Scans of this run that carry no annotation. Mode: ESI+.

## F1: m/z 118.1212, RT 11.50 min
58.0668 (I=10)
58.0732 (I=10)
59.0778 (I=10)
72.0861 (I=10)
86.0964 (I=40)
86.0990 (I=30)
86.1017 (I=25)
86.1043 (I=30)
100.1121 (I=10)
101.1184 (I=25)
118.1203 (I=95)
118.1233 (I=100)

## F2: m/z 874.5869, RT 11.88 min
814.4849 (I=30)
814.5010 (I=30)
816.6355 (I=17)
834.5873 (I=13)
874.5786 (I=100)
874.5870 (I=48)
874.5995 (I=90)

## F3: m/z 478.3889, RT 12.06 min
59.0623 (I=5)
88.1109 (I=65)
88.1135 (I=65)
88.1175 (I=40)
241.1582 (I=5)
478.3847 (I=100)
478.3940 (I=85)

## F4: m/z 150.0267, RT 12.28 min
65.0439 (I=1)
66.0448 (I=1)
68.9970 (I=1)
88.0406 (I=1)
93.0413 (I=1)
93.0577 (I=1)
94.0402 (I=5)
104.0644 (I=1)
105.0251 (I=1)
122.0321 (I=6)
150.0234 (I=66)
150.0268 (I=100)

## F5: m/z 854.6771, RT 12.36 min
796.5852 (I=17)
796.5932 (I=33)
796.6171 (I=82)
796.6251 (I=74)
796.6490 (I=40)
797.6503 (I=13)
854.6796 (I=100)

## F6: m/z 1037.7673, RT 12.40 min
543.2693 (I=5)
797.6156 (I=17)
919.1668 (I=5)
927.7453 (I=5)
947.6079 (I=5)
953.7242 (I=5)
1037.7556 (I=83)
1037.7693 (I=100)

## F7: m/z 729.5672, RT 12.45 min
336.2159 (I=6)
339.2825 (I=6)
340.2904 (I=6)
392.2868 (I=6)
463.3018 (I=6)
536.6380 (I=6)
557.0259 (I=6)
588.5380 (I=6)
626.9521 (I=6)
641.9022 (I=6)
667.9966 (I=6)
670.1418 (I=6)
685.7988 (I=6)
685.8765 (I=6)
729.5588 (I=94)
729.5740 (I=100)

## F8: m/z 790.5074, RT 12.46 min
732.5920 (I=10)
790.5056 (I=100)
790.5135 (I=74)

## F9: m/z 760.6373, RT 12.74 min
760.2049 (I=6)
760.4269 (I=6)
760.4348 (I=9)
760.4620 (I=15)
760.4893 (I=9)
760.5361 (I=12)
760.5633 (I=12)
760.5711 (I=23)
760.5828 (I=23)
760.5984 (I=24)
760.6101 (I=45)
760.6257 (I=67)
760.6335 (I=100)
760.6490 (I=64)
760.6608 (I=21)
760.6724 (I=21)

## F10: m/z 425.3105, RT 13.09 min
74.1044 (I=3)
115.0885 (I=3)
367.2480 (I=3)
371.2254 (I=3)
380.9991 (I=3)
425.3117 (I=100)

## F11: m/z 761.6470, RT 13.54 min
59.0601 (I=2)
184.0784 (I=3)
761.6475 (I=100)
761.6553 (I=59)

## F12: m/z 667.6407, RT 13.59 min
667.4554 (I=10)
667.4736 (I=26)
667.4955 (I=26)
667.5101 (I=42)
667.5175 (I=37)
667.5284 (I=37)
667.5394 (I=21)
667.5466 (I=16)
667.6124 (I=26)
667.6270 (I=58)
667.6416 (I=100)
667.6525 (I=42)
667.6599 (I=53)
667.7183 (I=10)
667.9629 (I=10)
667.9738 (I=16)

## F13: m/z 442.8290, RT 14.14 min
102.1395 (I=5)
413.2997 (I=47)
413.3083 (I=95)
413.3169 (I=63)
413.3313 (I=31)
413.8140 (I=21)
413.8226 (I=16)
422.2926 (I=10)
442.8227 (I=63)
442.8286 (I=100)

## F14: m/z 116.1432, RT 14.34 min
72.0799 (I=1)
72.0847 (I=1)
74.0982 (I=15)
116.1428 (I=100)

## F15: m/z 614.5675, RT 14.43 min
313.2663 (I=20)
341.3076 (I=23)
579.4996 (I=24)
579.5167 (I=30)
579.5234 (I=71)
579.5302 (I=68)
579.5370 (I=88)
579.5541 (I=34)
614.5607 (I=80)
614.5676 (I=80)
614.5746 (I=100)

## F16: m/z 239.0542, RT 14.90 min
89.0604 (I=15)
137.9997 (I=31)
138.0063 (I=31)
161.9987 (I=27)
179.0242 (I=100)
179.0317 (I=54)
180.9937 (I=19)
239.0502 (I=61)
239.0546 (I=42)

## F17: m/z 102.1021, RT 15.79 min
58.0675 (I=20)
60.0479 (I=100)
60.0840 (I=80)
72.0821 (I=14)
74.0968 (I=44)
74.0993 (I=56)

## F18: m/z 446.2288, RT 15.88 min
59.0610 (I=17)
59.0653 (I=22)
60.0642 (I=11)
301.1398 (I=11)
341.0100 (I=11)
342.0205 (I=11)
369.3685 (I=11)
405.2365 (I=11)
430.0630 (I=11)
430.1010 (I=11)
446.2277 (I=67)
446.2337 (I=100)

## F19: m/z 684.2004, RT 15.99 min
682.0708 (I=7)
684.1905 (I=100)
684.1979 (I=51)
684.2053 (I=50)

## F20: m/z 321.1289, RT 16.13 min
59.0612 (I=4)
321.1247 (I=54)
321.1298 (I=100)

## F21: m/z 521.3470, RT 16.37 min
179.0240 (I=7)
463.2166 (I=8)
463.2683 (I=11)
463.2744 (I=15)
463.2865 (I=66)
463.2926 (I=77)
463.3017 (I=100)
463.3078 (I=61)
521.3455 (I=23)
521.3520 (I=27)

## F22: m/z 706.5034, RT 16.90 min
706.2357 (I=21)
706.2469 (I=26)
706.2995 (I=15)
706.3633 (I=15)
706.3784 (I=21)
706.3934 (I=21)
706.4422 (I=36)
706.4760 (I=46)
706.4873 (I=69)
706.4985 (I=100)
706.5060 (I=74)
706.5173 (I=64)
706.5323 (I=51)
706.5587 (I=26)
706.6150 (I=26)
706.8967 (I=21)
706.9380 (I=15)

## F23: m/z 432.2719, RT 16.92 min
154.1143 (I=14)
154.1196 (I=22)
154.1231 (I=14)
154.1266 (I=14)
415.2469 (I=19)
415.2584 (I=11)
432.2664 (I=51)
432.2753 (I=100)

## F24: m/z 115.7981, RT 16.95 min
72.0812 (I=5)
74.0983 (I=100)

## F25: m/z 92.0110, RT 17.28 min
53.0061 (I=6)
64.0097 (I=57)
64.0142 (I=31)
64.0188 (I=13)
73.9568 (I=6)
92.0095 (I=44)
92.0136 (I=100)

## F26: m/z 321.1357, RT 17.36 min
59.0621 (I=5)
262.9061 (I=10)
321.1347 (I=100)
321.1398 (I=79)

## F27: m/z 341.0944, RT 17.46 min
59.0612 (I=10)
59.0666 (I=6)
179.0219 (I=6)
239.0824 (I=10)
283.0717 (I=6)
341.0903 (I=100)
341.0981 (I=60)

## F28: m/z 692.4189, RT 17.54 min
301.1398 (I=34)
413.2535 (I=22)
413.2765 (I=28)
414.2508 (I=16)
414.2566 (I=45)
414.2709 (I=39)
414.2853 (I=28)
692.4146 (I=66)
692.4258 (I=100)

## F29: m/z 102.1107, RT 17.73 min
58.0693 (I=22)
60.0476 (I=98)
60.0848 (I=100)
74.1002 (I=45)

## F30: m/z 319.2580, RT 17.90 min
60.0665 (I=5)
88.1121 (I=5)
214.9588 (I=5)
228.1818 (I=5)
230.9970 (I=5)
234.9196 (I=5)
236.0579 (I=5)
236.0905 (I=5)
236.9422 (I=5)
260.1346 (I=5)
274.8976 (I=5)
274.9164 (I=5)
274.9773 (I=5)
319.2563 (I=100)

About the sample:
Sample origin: Homo sapiens
Study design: Plasma lipidomics of women with cervical intraepithelial neoplasia grades 1 and 2/3, cervical cancer, and healthy controls. The study asks how plasma lipids change along progression from normal to precancer to cancer.
Preparation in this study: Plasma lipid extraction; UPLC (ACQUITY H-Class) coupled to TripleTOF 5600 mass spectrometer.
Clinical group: cervical cancer
Material: plasma
Dataset: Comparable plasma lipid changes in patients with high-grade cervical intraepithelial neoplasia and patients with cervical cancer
